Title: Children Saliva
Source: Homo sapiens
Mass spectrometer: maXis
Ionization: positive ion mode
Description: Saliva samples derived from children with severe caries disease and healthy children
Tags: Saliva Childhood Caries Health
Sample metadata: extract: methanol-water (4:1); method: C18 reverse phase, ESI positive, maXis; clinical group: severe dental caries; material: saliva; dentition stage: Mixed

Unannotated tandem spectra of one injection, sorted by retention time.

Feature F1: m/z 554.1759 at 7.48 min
207.031:145,208.031:27,209.012:28,223.063:451,224.064:95,225.043:181,226.038:26,227.031:33,250.967:32,267.000:173,267.998:24,268.976:58,281.051:214,282.049:76,283.050:62,284.025:24,285.005:109,286.012:77,297.080:209,298.079:52,299.063:187,300.064:70,301.066:38,308.020:24,339.038:29,341.019:29,355.070:388,356.069:145,357.072:103,359.025:43,371.101:999,372.101:341,373.100:215,374.099:32,445.120:48,519.149:24

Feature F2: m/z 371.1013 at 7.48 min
91.058:69,133.100:76,157.090:66,166.119:59,173.112:38,182.962:53,183.121:40,193.191:51,242.210:54,248.996:75,249.981:44,250.198:49,251.963:110,266.999:480,268.014:53,268.979:141,269.977:66,281.061:76,283.024:61,283.044:60,285.007:392,286.012:188,286.105:44,297.263:57,299.056:75,300.099:45,314.196:40,331.260:62,341.030:43,351.366:36,355.070:999,355.292:37,356.073:301,357.080:211,369.201:45,371.104:314

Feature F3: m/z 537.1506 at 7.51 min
99.115:127,113.073:162,114.140:109,123.113:144,207.033:158,209.038:114,211.090:127,223.058:192,249.146:114,250.978:130,266.998:174,281.055:274,282.044:110,282.277:241,285.010:174,285.190:103,286.010:213,287.006:137,297.727:104,299.061:236,305.248:141,335.030:123,341.015:146,355.071:718,356.070:296,357.071:236,371.100:999,371.136:141,372.104:294,373.099:189,445.238:118,461.421:267,479.409:105,534.509:608,535.381:230,535.513:268

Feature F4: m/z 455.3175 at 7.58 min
117.092:28,125.092:25,149.134:24,157.014:33,174.953:26,183.173:28,184.178:23,210.267:18,213.086:16,215.109:136,217.106:19,223.083:21,256.128:22,261.221:17,263.205:27,264.201:15,278.174:17,281.247:16,309.167:20,309.276:15,313.177:15,314.165:20,331.183:35,343.283:18,353.197:16,365.211:19,373.299:15,392.303:16,393.685:20,431.166:20,434.145:22,437.289:34,452.315:35,453.254:20,453.303:25,455.321:999

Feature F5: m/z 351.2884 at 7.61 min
99.063:69,135.968:55,176.013:87,187.028:83,211.203:58,291.224:61,293.188:44,293.224:86,294.945:37,313.291:102,315.265:69,335.295:77,351.284:999

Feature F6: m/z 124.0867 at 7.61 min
105.952:171,124.086:999

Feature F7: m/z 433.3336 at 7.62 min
83.087:775,98.982:177,104.982:397,105.005:297,106.003:305,120.994:953,123.009:363,125.133:347,147.105:212,151.144:328,184.075:212,184.987:154,194.995:637,200.967:177,214.982:355,229.134:231,231.126:401,247.208:424,249.083:247,252.874:289,265.068:181,267.087:567,289.179:536,291.175:289,291.199:478,301.288:212,315.266:170,340.225:181,371.280:201,375.264:278,398.173:108,415.325:999,416.330:417,431.283:336,431.337:552,433.328:945

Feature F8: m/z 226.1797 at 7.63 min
91.054:203,93.069:585,97.098:230,109.097:235,121.099:198,128.106:225,140.993:214,163.145:244,164.120:187,164.150:127,174.118:295,175.148:146,184.206:141,191.139:217,202.984:244,208.165:533,209.160:227,211.131:254,214.818:51,226.178:999

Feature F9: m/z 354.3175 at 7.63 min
95.078:92,113.139:107,127.097:122,141.117:16,142.063:110,147.079:85,161.020:147,161.116:124,175.131:89,199.139:102,206.133:135,209.189:121,253.053:115,253.293:130,279.800:26,313.290:224,319.291:91,331.299:775,332.125:100,332.301:99,334.135:69,336.300:66,336.868:92,349.304:110,350.049:51,352.250:58,354.317:999

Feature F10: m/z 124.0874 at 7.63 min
115.973:25,124.088:999

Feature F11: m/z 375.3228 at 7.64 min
93.073:101,110.104:55,184.076:59,187.131:57,200.120:56,231.218:57,233.824:14,234.966:23,239.053:80,256.217:46,276.126:38,287.232:64,333.198:44,335.122:33,336.175:38,339.180:45,356.358:63,359.257:98,360.333:34,373.261:33,373.302:82,373.332:47,375.324:999

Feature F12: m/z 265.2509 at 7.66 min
95.082:243,111.074:135,121.098:50,247.240:332,249.260:87,265.255:999

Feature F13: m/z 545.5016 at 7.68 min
95.082:33,123.119:142,139.086:25,179.177:31,189.140:30,203.104:38,206.122:25,207.172:28,217.160:29,224.067:26,241.132:22,248.237:30,250.177:27,260.192:22,305.176:29,351.303:27,359.058:22,361.346:29,363.258:35,388.325:24,404.338:30,406.274:26,406.387:47,407.376:42,441.262:21,444.412:33,472.412:148,473.412:84,474.428:31,528.446:34,542.431:33,543.317:38,543.370:54,543.435:31,543.490:130,545.504:999

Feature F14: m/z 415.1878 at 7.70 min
93.034:135,111.115:41,116.054:36,156.137:75,157.113:62,172.124:130,173.121:77,175.112:66,179.181:89,183.172:85,184.071:275,187.141:38,207.208:73,210.077:53,211.988:61,220.182:82,233.153:24,239.086:88,252.033:131,265.279:55,318.287:57,339.172:38,339.273:76,341.266:52,346.015:71,349.312:63,349.342:47,352.084:55,353.355:81,354.337:66,398.355:76,399.345:74,413.133:23,413.232:62,413.270:300,415.189:999

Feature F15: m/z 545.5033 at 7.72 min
83.083:21,95.078:31,123.117:114,124.118:25,165.082:21,166.082:35,177.038:26,193.117:22,206.124:26,214.086:48,225.086:26,261.145:21,271.176:21,286.053:31,289.135:22,292.246:31,331.349:21,345.208:40,405.341:30,406.389:37,460.283:23,463.390:23,470.398:87,472.414:115,472.941:24,473.418:53,474.073:26,474.428:25,498.268:23,505.257:27,528.450:26,529.394:127,530.404:23,543.250:25,543.489:107,545.505:999

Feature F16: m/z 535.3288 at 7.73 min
99.066:59,123.120:59,143.969:59,151.147:70,170.079:72,180.958:74,251.047:304,251.180:60,257.150:64,274.003:69,307.112:320,308.112:221,348.147:61,355.075:85,363.169:999,364.174:287,393.355:63,394.373:79,395.371:74,419.236:493,420.235:116,421.250:61,451.125:66,458.389:60,460.146:80,460.406:130,475.298:790,476.301:473,479.247:62,484.760:62,497.282:576,531.491:66,532.489:254,533.324:132,533.496:771,535.325:261

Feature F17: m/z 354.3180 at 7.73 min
96.089:30,99.062:27,112.120:21,129.071:39,135.079:32,141.092:21,153.083:23,161.040:26,161.096:331,175.115:54,176.124:31,177.089:188,217.175:29,249.185:999,250.191:35,265.179:40,310.343:23,313.291:64,331.307:231,332.299:45,333.324:33,354.320:203

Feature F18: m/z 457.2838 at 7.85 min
85.100:239,111.117:187,121.014:527,171.016:371,172.102:291,176.025:259,184.085:155,223.111:262,251.164:279,275.123:230,285.101:230,289.096:184,311.255:153,315.090:132,326.185:127,329.193:236,345.159:291,373.222:135,376.266:127,389.313:181,399.150:164,401.217:584,402.227:360,405.293:230,407.290:196,411.318:167,417.317:173,418.281:179,419.252:239,437.333:415,439.326:179,439.357:210,441.374:202,455.271:743,455.340:245,457.283:999

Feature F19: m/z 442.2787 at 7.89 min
87.054:97,109.102:92,130.057:66,139.019:60,151.004:81,151.033:107,167.016:72,177.159:79,184.074:100,184.165:122,186.065:100,188.912:59,201.163:66,226.215:76,231.084:64,256.046:78,266.256:59,291.276:57,294.120:62,307.177:63,355.325:89,371.368:87,376.318:95,385.307:67,400.200:93,403.267:68,406.348:92,409.245:112,422.285:79,423.184:78,423.902:88,425.343:55,426.340:65,439.287:122,440.353:56,442.279:999

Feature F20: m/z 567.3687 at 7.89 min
111.079:23,114.060:26,121.095:27,139.110:65,184.055:25,216.806:24,221.113:26,245.002:21,248.163:24,277.177:816,278.185:65,279.190:54,310.308:34,313.180:57,323.291:22,325.144:21,327.158:379,328.159:102,329.123:22,329.169:138,329.264:32,331.127:30,353.128:25,357.332:26,410.258:21,445.300:27,446.311:47,468.757:23,482.312:34,521.148:24,525.969:29,530.391:24,547.378:27,551.430:42,564.352:22,567.368:999

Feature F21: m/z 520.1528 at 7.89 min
105.000:165,107.000:105,137.015:129,140.007:100,144.057:125,177.942:116,187.028:188,189.986:115,197.071:130,197.158:142,229.180:129,231.154:120,263.236:107,267.969:135,279.104:107,282.283:108,284.042:98,331.960:313,332.962:151,333.954:999,335.950:539,351.966:618,352.973:153,353.958:566,362.160:129,363.175:124,370.078:133,417.215:157,420.311:138,438.001:140,444.380:138,451.379:98,474.280:105,517.489:167,518.476:184,520.159:251

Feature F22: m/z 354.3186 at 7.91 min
77.005:310,97.100:118,99.060:162,101.038:293,113.078:110,118.036:95,123.119:117,125.130:120,131.089:103,139.092:172,150.065:117,151.142:220,161.099:110,165.088:138,165.169:112,175.129:130,183.156:150,187.053:132,224.055:145,249.183:215,255.227:107,295.165:90,295.758:53,301.099:110,313.285:272,314.294:115,331.305:929,332.301:135,336.181:97,336.282:122,349.020:85,349.310:115,352.297:125,352.367:214,354.318:999

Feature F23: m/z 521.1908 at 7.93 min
127.113:24,140.000:21,172.103:26,187.025:28,194.986:22,214.211:18,251.990:22,261.106:16,261.173:24,267.188:19,268.196:26,279.103:74,284.951:18,298.935:21,301.013:21,306.011:31,329.972:29,334.991:50,336.985:17,350.944:27,368.171:21,397.042:21,399.235:21,437.219:24,443.288:23,449.747:27,450.749:19,463.275:17,481.275:19,501.202:18,506.294:26,506.348:20,519.319:83,519.475:61,519.538:39,521.189:999

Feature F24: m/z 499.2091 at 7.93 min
85.097:28,155.143:52,164.025:31,169.089:38,173.009:30,183.048:58,187.022:164,188.028:31,211.035:31,227.041:145,228.047:51,229.033:32,256.041:35,258.005:115,259.009:39,260.018:80,288.013:225,289.017:38,304.010:999,305.012:213,305.097:34,306.016:68,313.015:86,313.137:38,331.025:214,333.022:34,347.235:33,453.009:29,472.202:184,474.194:33,479.308:32,491.298:31,497.274:38,497.337:75,497.396:29,499.206:43

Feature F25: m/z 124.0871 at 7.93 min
94.065:31,124.086:999

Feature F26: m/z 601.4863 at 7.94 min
101.082:28,164.984:77,165.982:56,179.001:349,179.997:36,180.986:35,182.993:31,194.990:61,196.975:65,197.014:144,210.990:100,223.027:30,229.002:48,230.009:30,249.077:41,263.098:53,265.084:32,267.040:38,267.088:42,278.838:28,281.107:39,281.148:29,297.098:31,310.147:25,312.947:28,317.077:26,321.938:54,419.219:35,427.376:25,466.290:26,511.271:26,561.321:34,583.564:32,597.107:28,598.421:26,601.486:999

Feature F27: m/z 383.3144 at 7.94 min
95.085:233,123.118:274,127.058:236,137.136:178,163.112:246,165.158:128,167.135:161,169.066:301,188.081:156,194.190:251,210.105:130,215.905:186,249.254:186,251.239:218,259.215:181,263.264:166,284.166:161,304.332:156,312.145:123,321.319:141,323.147:231,323.295:244,327.212:246,328.162:319,333.825:188,345.286:110,357.180:186,359.323:120,364.365:216,366.366:171,369.270:125,381.241:118,381.271:213,381.328:281,381.388:181,383.317:999

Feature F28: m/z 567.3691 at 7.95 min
101.069:24,112.126:18,113.072:17,122.994:18,162.914:18,162.996:18,167.175:17,193.020:17,195.018:19,247.234:14,257.214:23,277.177:441,277.326:15,278.154:20,278.179:44,279.199:27,282.283:17,313.177:17,327.161:153,328.162:17,328.174:25,329.174:34,361.204:15,379.210:21,425.296:15,437.222:16,526.313:14,534.398:15,546.389:14,546.805:17,551.423:23,564.368:15,564.825:19,565.339:47,565.389:31,567.369:999

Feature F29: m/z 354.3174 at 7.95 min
97.046:100,98.047:87,101.043:183,103.059:150,113.078:94,117.075:90,121.069:150,132.091:66,138.072:94,155.136:91,161.095:102,167.181:139,177.096:101,178.119:86,192.971:91,231.210:84,237.151:92,249.184:214,251.278:110,280.270:101,295.284:76,296.188:70,297.272:104,313.291:248,331.262:128,331.303:985,332.301:115,332.322:120,332.369:151,333.321:120,336.291:89,337.295:79,338.344:144,352.282:80,352.383:69,354.316:999

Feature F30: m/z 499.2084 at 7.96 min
117.092:131,119.096:110,127.075:105,128.976:123,137.000:78,153.165:97,169.050:122,179.066:111,179.146:79,183.057:122,187.026:196,188.022:82,202.945:93,226.033:85,304.014:999,304.171:86,306.028:115,329.038:86,329.168:140,331.013:85,339.284:83,341.302:78,413.305:92,421.264:83,421.309:86,426.217:93,459.311:105,472.208:204,473.200:96,475.403:149,476.401:85,476.903:117,479.386:93,481.254:96,481.761:106,497.333:113

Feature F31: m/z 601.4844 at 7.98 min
101.069:39,123.115:29,164.984:77,176.981:47,178.999:265,180.000:122,180.974:37,180.994:47,182.986:36,194.994:162,196.980:67,197.011:106,198.983:29,207.012:30,210.993:113,213.002:53,214.985:84,222.166:33,228.997:49,249.024:29,249.079:55,263.103:66,267.091:39,281.106:108,282.115:46,283.086:36,284.087:33,346.884:28,381.288:39,529.403:36,555.334:38,570.201:35,585.408:31,586.980:30,599.448:154,601.481:999

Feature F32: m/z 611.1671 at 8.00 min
149.046:37,207.030:89,221.085:56,223.063:513,224.063:141,225.041:117,250.964:67,265.023:37,266.998:423,268.003:75,268.991:50,281.052:102,285.010:234,286.009:135,287.010:34,297.084:36,299.063:125,300.062:32,303.016:35,324.994:34,341.022:98,342.022:53,355.070:979,356.074:267,357.067:135,359.027:203,360.028:69,371.102:999,372.103:289,373.099:201,429.091:151,430.092:46,431.084:44,445.121:215,446.126:101,447.117:37

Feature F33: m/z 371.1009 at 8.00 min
75.027:70,165.160:48,175.146:45,186.104:49,222.930:49,225.929:40,252.886:53,254.168:49,259.205:58,265.020:122,266.022:61,266.997:457,268.006:178,268.977:45,281.051:143,283.023:57,285.010:287,286.017:39,288.006:65,299.064:150,327.035:49,337.298:43,339.032:56,351.298:47,353.369:61,354.343:90,355.005:47,355.069:999,355.295:78,356.067:152,357.071:127,368.245:67,368.440:72,369.301:138,369.420:105,371.105:263

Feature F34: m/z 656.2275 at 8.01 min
165.129:238,174.948:132,221.085:210,239.094:254,267.005:168,268.990:137,286.024:184,297.093:111,323.081:150,329.238:168,337.275:158,341.018:129,355.063:254,358.080:197,370.993:127,371.090:158,372.089:168,376.093:256,395.152:158,413.080:197,415.041:241,424.308:191,444.348:111,445.128:137,491.061:168,491.348:155,497.279:184,549.286:135,580.115:233,587.277:217,601.268:106,635.135:166,639.359:241,653.434:155,653.488:189,656.221:999

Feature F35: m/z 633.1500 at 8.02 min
167.060:17,207.036:15,223.059:18,224.071:41,225.052:34,226.038:23,228.038:20,229.119:17,240.095:17,246.186:20,267.010:37,269.004:28,283.049:41,284.037:17,287.004:82,297.090:24,299.051:16,299.078:24,301.054:31,302.059:18,343.010:19,355.069:35,356.069:63,357.068:54,358.070:30,359.078:24,371.118:18,372.102:34,373.101:100,374.109:42,375.093:37,432.102:22,446.117:18,492.531:15,529.057:22,633.151:999

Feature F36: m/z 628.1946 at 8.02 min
113.054:58,113.074:81,179.008:71,197.034:51,217.152:57,223.064:492,225.041:173,250.968:86,267.004:176,268.002:120,268.976:63,281.053:190,282.055:94,283.046:66,285.002:188,286.006:59,297.079:162,298.093:57,299.059:192,300.062:149,326.041:58,341.021:69,343.016:82,355.070:733,356.069:170,357.071:114,359.026:180,371.103:999,372.100:330,373.098:155,431.079:61,445.119:277,446.121:71,459.255:81,578.120:52,612.170:54

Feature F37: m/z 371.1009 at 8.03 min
124.120:99,163.147:168,180.025:201,199.075:168,215.178:156,263.158:99,267.003:228,273.132:159,276.272:123,284.120:201,285.011:213,286.013:159,299.069:168,312.130:189,331.301:111,335.263:183,351.354:195,355.034:204,355.069:999,356.066:162,357.077:225,368.424:510,369.296:156,369.342:168,369.428:465,371.103:408

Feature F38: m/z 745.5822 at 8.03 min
184.078:118,224.989:934,225.991:180,226.982:127,238.967:191,239.006:756,239.972:225,240.006:141,240.985:306,254.963:349,254.997:243,256.978:216,257.013:101,267.007:118,271.990:105,309.082:152,324.096:150,325.074:235,326.076:188,327.092:223,339.098:190,340.100:95,343.089:99,393.170:115,411.188:163,423.189:129,477.266:95,509.299:136,511.295:89,537.310:191,579.385:88,648.005:95,663.459:91,677.486:353,679.481:97,745.582:999

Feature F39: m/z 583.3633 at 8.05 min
111.122:95,163.111:100,169.123:100,184.185:141,191.146:127,201.101:155,207.137:89,225.987:106,239.196:157,242.986:105,291.067:88,302.956:100,323.346:94,348.137:139,380.216:92,400.992:188,404.212:85,414.188:102,445.229:103,459.254:105,468.209:133,470.260:95,495.177:85,498.179:150,515.332:318,516.238:103,516.329:103,538.319:85,539.319:476,540.337:97,563.369:81,565.330:99,581.292:146,581.344:324,581.397:309,583.366:999

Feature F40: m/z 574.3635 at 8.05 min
123.115:78,197.035:100,215.045:36,224.981:43,225.996:38,239.013:45,253.200:40,257.172:41,291.077:266,335.387:37,347.141:428,348.148:73,355.284:63,403.205:610,404.210:122,417.216:48,434.402:63,439.305:40,442.129:39,459.261:300,460.271:38,500.445:67,501.454:68,513.419:36,515.325:999,515.397:57,516.330:471,517.331:86,517.366:37,529.341:69,537.311:630,537.454:37,571.379:70,571.508:52,571.560:50,572.521:83
